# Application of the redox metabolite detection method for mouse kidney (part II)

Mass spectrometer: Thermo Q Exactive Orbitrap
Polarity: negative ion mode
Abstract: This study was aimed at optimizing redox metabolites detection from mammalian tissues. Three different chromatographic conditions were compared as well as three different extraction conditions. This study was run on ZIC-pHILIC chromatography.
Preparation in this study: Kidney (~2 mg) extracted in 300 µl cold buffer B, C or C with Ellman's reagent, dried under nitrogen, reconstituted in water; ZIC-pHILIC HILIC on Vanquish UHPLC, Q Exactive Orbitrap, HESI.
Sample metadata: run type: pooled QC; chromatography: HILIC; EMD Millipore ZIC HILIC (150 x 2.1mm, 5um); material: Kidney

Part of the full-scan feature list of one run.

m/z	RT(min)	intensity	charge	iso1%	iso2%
332.916	7.87	4.6e4	-	-	-
263.058	7.87	4.6e4	-	-	-
303.058	7.90	4.1e5	1	16	-
134.865	7.90	2.3e5	-	-	-
344.976	7.90	1.1e5	-	-	-
213.982	7.90	1.1e5	-	-	-
485.019	7.90	9.9e4	-	-	-
134.895	7.90	9.8e4	-	-	-
297.153	7.90	8.7e4	-	-	-
373.063	7.90	7.8e4	-	-	-
224.083	7.90	6.9e4	-	-	-
370.103	7.90	6.5e4	-	-	-
354.068	7.90	6.0e4	-	-	-
329.062	7.90	5.8e4	-	-	-
223.134	7.90	5.2e4	-	-	-
356.120	7.90	5.1e4	-	-	-
257.819	7.90	4.8e4	-	-	-
245.007	7.90	4.6e4	-	-	-
337.059	7.92	1.5e5	-	-	-
125.900	7.92	1.4e5	-	-	-
503.005	7.92	1.0e5	-	-	-
357.068	7.92	7.5e4	-	-	-
336.062	7.92	6.1e4	-	-	-
239.060	7.92	5.5e4	-	-	-
185.155	7.92	5.4e4	-	-	-
246.057	7.92	5.2e4	-	-	-
146.082	7.95	4.2e5	-	-	-
321.044	7.95	3.6e5	1	14	-
135.024	7.95	2.4e5	-	-	-
129.056	7.95	1.7e5	-	-	-
160.098	7.95	1.7e5	-	-	-
343.052	7.95	1.6e5	-	-	-
74.962	7.95	1.4e5	-	-	-
198.072	7.95	1.3e5	-	-	-
255.032	7.95	8.6e4	-	-	-
229.000	7.95	7.5e4	-	-	-
329.073	7.95	6.1e4	-	-	-
312.909	7.95	5.0e4	-	-	-
258.921	7.95	4.6e4	-	-	-
403.556	7.96	2.3e5	2	35	-
323.079	7.96	7.7e4	-	-	-
196.075	7.97	3.9e5	-	-	-
299.062	7.97	2.3e5	-	-	-
363.038	7.97	1.2e5	-	-	-
215.033	7.97	9.0e4	-	-	-
126.968	7.97	7.0e4	-	-	-
127.897	7.97	5.6e4	-	-	-
301.104	7.97	5.5e4	-	-	-
141.092	7.97	5.3e4	-	-	-
228.205	7.97	4.8e4	-	-	-
310.067	7.97	4.8e4	-	-	-
352.070	7.97	4.6e4	-	-	-
223.028	7.97	4.5e4	-	-	-
154.963	7.99	1.6e5	-	-	-
808.123	7.99	1.3e5	-	-	-
112.988	7.99	1.2e5	-	-	-
341.019	7.99	1.1e5	-	-	-
420.965	7.99	7.5e4	-	-	-
88.988	7.99	6.3e4	-	-	-
686.093	7.99	5.4e4	-	-	-
262.130	7.99	5.0e4	-	-	-
277.944	7.99	4.7e4	-	-	-
287.125	8.01	5.1e4	-	-	-
309.063	8.02	4.3e5	-	-	-
135.024	8.02	3.3e5	-	-	-
478.096	8.02	2.8e5	1	25	-
254.698	8.02	2.0e5	-	-	-
308.067	8.02	1.6e5	-	-	-
158.119	8.02	1.5e5	-	-	-
182.010	8.02	1.3e5	-	-	-
500.078	8.02	1.3e5	1	14	-
481.023	8.02	1.2e5	-	-	-
223.102	8.02	1.0e5	-	-	-
102.056	8.02	9.3e4	-	-	-
94.993	8.02	8.0e4	-	-	-
507.003	8.02	6.0e4	-	-	-
227.071	8.02	5.8e4	-	-	-
269.014	8.02	5.6e4	-	-	-
74.993	8.02	5.0e4	-	-	-
285.878	8.02	4.7e4	-	-	-
117.019	8.04	3.4e5	-	-	-
656.973	8.04	2.9e5	-	-	-
271.067	8.04	2.8e5	-	-	-
315.057	8.04	2.7e5	-	-	-
245.114	8.04	1.9e5	-	-	-
235.170	8.04	1.6e5	-	-	-
199.991	8.04	1.3e5	-	-	-
475.010	8.04	1.2e5	-	-	-
296.135	8.04	1.1e5	-	-	-
86.000	8.04	8.4e4	-	-	-
368.158	8.04	6.7e4	-	-	-
658.969	8.04	6.3e4	-	-	-
317.016	8.04	5.9e4	-	-	-
166.023	8.04	5.9e4	-	-	-
350.054	8.04	5.2e4	-	-	-
634.991	8.07	5.4e5	1	26	22
74.007	8.07	3.7e5	-	-	-
192.989	8.07	2.8e5	-	-	-
334.992	8.07	2.3e5	-	-	-
182.988	8.07	2.2e5	-	-	-
226.000	8.07	1.9e5	-	-	-
678.957	8.07	1.5e5	1	35	-
238.007	8.07	1.5e5	-	-	-
136.863	8.07	1.4e5	-	-	-
210.983	8.07	1.4e5	-	-	-
108.004	8.07	1.3e5	-	-	-
194.986	8.07	1.2e5	-	-	-
311.062	8.07	1.1e5	-	-	-
496.992	8.07	1.0e5	-	-	-
315.985	8.07	8.7e4	-	-	-
269.249	8.07	8.6e4	-	-	-
149.097	8.07	7.3e4	-	-	-
371.047	8.07	7.0e4	-	-	-
391.001	8.07	6.5e4	-	-	-
283.056	8.07	6.3e4	-	-	-
326.073	8.07	5.3e4	-	-	-
346.056	8.07	4.9e4	-	-	-
320.998	8.09	1.9e5	1	5	25
132.868	8.09	5.3e5	-	-	-
257.981	8.09	4.8e5	-	-	-
334.047	8.09	4.7e5	-	-	-
239.004	8.09	4.6e5	-	-	-
229.959	8.09	4.2e5	-	-	-
313.024	8.09	4.1e5	1	10	12
173.093	8.09	4.1e5	-	-	-
75.009	8.09	3.8e5	-	-	-
138.968	8.09	3.1e5	-	-	-
323.043	8.09	2.8e5	-	-	-
363.038	8.09	2.8e5	-	-	-
123.999	8.09	2.7e5	-	-	-
293.049	8.09	2.5e5	-	-	-
195.811	8.09	2.5e5	-	-	-
157.012	8.09	2.2e5	-	-	-
354.947	8.09	1.7e5	-	-	-
334.059	8.09	1.7e5	-	-	-
352.070	8.09	1.7e5	-	-	-
341.147	8.09	1.5e5	-	-	-
396.932	8.09	1.5e5	1	5	53
320.092	8.09	1.4e5	-	-	-
509.018	8.09	1.3e5	-	-	-
657.976	8.09	1.2e5	-	-	-
114.476	8.09	1.1e5	-	-	-
372.911	8.09	1.0e5	-	-	-
198.986	8.09	1.0e5	-	-	-
228.951	8.09	1.0e5	-	-	-
563.042	8.09	9.4e4	-	-	-
320.983	8.09	9.1e4	-	-	-
353.054	8.09	8.6e4	-	-	-
372.949	8.09	8.2e4	-	-	-
463.012	8.09	7.4e4	-	-	-
369.014	8.09	7.2e4	-	-	-
186.957	8.09	6.8e4	-	-	-
118.041	8.09	6.7e4	-	-	-
220.119	8.09	6.6e4	-	-	-
322.047	8.09	6.4e4	-	-	-
244.023	8.09	6.2e4	-	-	-
286.912	8.09	6.2e4	-	-	-
356.971	8.09	6.0e4	-	-	-
277.144	8.09	5.8e4	-	-	-
246.057	8.09	5.8e4	-	-	-
91.040	8.09	5.5e4	-	-	-
287.874	8.09	5.4e4	-	-	-
259.130	8.09	5.4e4	-	-	-
234.158	8.09	5.1e4	-	-	-
352.057	8.09	5.0e4	-	-	-
372.115	8.09	5.0e4	-	-	-
412.905	8.09	4.8e4	-	-	-
548.953	8.09	4.8e4	-	-	-
323.060	8.09	4.7e4	-	-	-
371.066	8.09	4.7e4	-	-	-
414.903	8.09	4.6e4	-	-	-
241.145	8.09	4.5e4	-	-	-
180.991	8.12	5.0e5	-	-	-
154.963	8.12	2.3e5	-	-	-
190.987	8.12	6.5e4	-	-	-
169.087	8.12	5.6e4	-	-	-
531.000	8.12	5.2e4	-	-	-
240.003	8.12	4.6e4	-	-	-
546.958	8.14	1.2e5	-	-	-
282.055	8.14	3.0e5	-	-	-
289.037	8.14	2.1e5	-	-	-
135.036	8.14	1.6e5	-	-	-
288.041	8.14	7.3e4	-	-	-
96.977	8.17	3.1e5	-	-	-
214.996	8.17	3.1e5	-	-	-
324.099	8.17	1.9e5	-	-	-
216.993	8.17	1.7e5	-	-	-
143.071	8.17	1.3e5	-	-	-
222.992	8.17	1.0e5	-	-	-
308.995	8.17	7.8e4	-	-	-
333.995	8.17	7.5e4	-	-	-
239.060	8.17	5.8e4	-	-	-
135.036	8.19	1.6e5	-	-	-
133.087	8.19	1.1e5	-	-	-
137.941	8.19	9.6e4	-	-	-
297.047	8.19	9.4e4	-	-	-
88.988	8.19	7.8e4	-	-	-
353.090	8.19	7.3e4	-	-	-
116.035	8.19	6.2e4	-	-	-
229.000	8.19	5.8e4	-	-	-
